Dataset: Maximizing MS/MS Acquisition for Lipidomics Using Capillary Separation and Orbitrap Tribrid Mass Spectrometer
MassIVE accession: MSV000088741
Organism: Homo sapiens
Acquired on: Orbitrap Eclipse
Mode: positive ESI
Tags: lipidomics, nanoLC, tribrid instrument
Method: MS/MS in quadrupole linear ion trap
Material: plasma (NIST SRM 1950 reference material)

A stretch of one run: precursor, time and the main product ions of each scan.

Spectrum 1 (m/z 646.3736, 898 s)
629.233 / 45% | 600.174 / 38% | 585.998 / 32% | 546.195 / 33% | 303.248 / 27% | 184.036 / 51% | 177.092 / 33% | 167.970 / 29% | 134.175 / 42% | 133.152 / 100% | 124.112 / 28% | 119.084 / 53% | 104.102 / 77% | 99.983 / 66%

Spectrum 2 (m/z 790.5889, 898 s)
694.102 / 9% | 546.822 / 10% | 515.179 / 10% | 485.192 / 10% | 455.274 / 10% | 439.149 / 20% | 265.216 / 10% | 238.117 / 11% | 184.084 / 31% | 177.139 / 30% | 133.039 / 100% | 104.091 / 10% | 85.031 / 25% | 71.077 / 22%

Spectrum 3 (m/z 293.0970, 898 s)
275.206 / 14% | 257.185 / 21% | 237.067 / 7% | 201.133 / 9% | 197.038 / 13% | 148.995 / 32% | 135.132 / 7% | 122.966 / 100% | 121.101 / 7% | 109.095 / 9% | 107.139 / 7% | 101.114 / 20% | 95.057 / 9% | 81.088 / 8%

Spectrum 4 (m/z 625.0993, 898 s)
548.076 / 46% | 298.984 / 30% | 297.038 / 27% | 295.068 / 28% | 241.105 / 29% | 240.134 / 37% | 239.186 / 48% | 227.006 / 31% | 224.995 / 57% | 223.125 / 33% | 221.081 / 46% | 148.998 / 27% | 87.999 / 38% | 86.956 / 100%

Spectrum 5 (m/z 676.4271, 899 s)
529.299 / 7% | 513.744 / 8% | 513.329 / 25% | 401.225 / 100% | 313.238 / 86% | 273.159 / 9% | 255.240 / 5% | 201.036 / 82% | 184.055 / 5% | 182.991 / 6% | 147.026 / 6% | 129.082 / 14% | 110.983 / 15% | 101.020 / 5%

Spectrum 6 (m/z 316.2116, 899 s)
260.142 / 13% | 216.114 / 100% | 203.975 / 17% | 176.077 / 27% | 159.061 / 16% | 139.078 / 11% | 123.101 / 19% | 102.066 / 39% | 97.135 / 13% | 95.112 / 10% | 84.963 / 11% | 83.032 / 9% | 69.092 / 10% | 56.954 / 11%

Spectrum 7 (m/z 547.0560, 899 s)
530.378 / 3% | 529.342 / 11% | 292.169 / 3% | 187.085 / 3% | 186.076 / 14% | 184.955 / 13% | 184.101 / 24% | 134.099 / 3% | 133.118 / 12% | 119.091 / 100% | 105.100 / 12% | 104.086 / 25% | 89.022 / 5% | 87.056 / 63%

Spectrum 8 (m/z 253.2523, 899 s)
211.183 / 44% | 197.099 / 66% | 155.050 / 34% | 141.055 / 37% | 123.062 / 56% | 109.107 / 69% | 99.008 / 41% | 97.113 / 33% | 95.057 / 100% | 85.088 / 29% | 81.003 / 67% | 71.048 / 32% | 68.974 / 47% | 57.035 / 72%

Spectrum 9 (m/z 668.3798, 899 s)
651.341 / 11% | 595.257 / 8% | 542.213 / 3% | 383.168 / 3% | 347.299 / 4% | 255.077 / 4% | 195.108 / 6% | 184.089 / 4% | 137.104 / 3% | 132.978 / 5% | 119.125 / 100% | 111.033 / 6% | 104.078 / 3% | 87.052 / 4%

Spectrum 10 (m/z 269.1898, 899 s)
213.133 / 24% | 123.045 / 17% | 121.140 / 14% | 109.101 / 22% | 99.062 / 100% | 97.132 / 20% | 95.081 / 29% | 85.045 / 11% | 83.108 / 24% | 71.016 / 12% | 68.984 / 33% | 67.013 / 13% | 56.994 / 23% | 54.943 / 49%

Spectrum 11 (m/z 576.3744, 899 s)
435.166 / 19% | 379.402 / 61% | 375.686 / 13% | 263.231 / 20% | 201.937 / 16% | 184.014 / 43% | 174.154 / 12% | 165.041 / 16% | 159.084 / 100% | 133.117 / 46% | 123.021 / 13% | 120.994 / 26% | 104.052 / 33% | 89.046 / 39%

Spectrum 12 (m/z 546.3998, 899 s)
505.263 / 100% | 487.231 / 21% | 407.316 / 8% | 313.336 / 10% | 186.014 / 12% | 185.048 / 10% | 184.047 / 16% | 134.014 / 8% | 133.033 / 15% | 119.091 / 89% | 105.135 / 9% | 104.132 / 19% | 88.987 / 9% | 87.051 / 8%
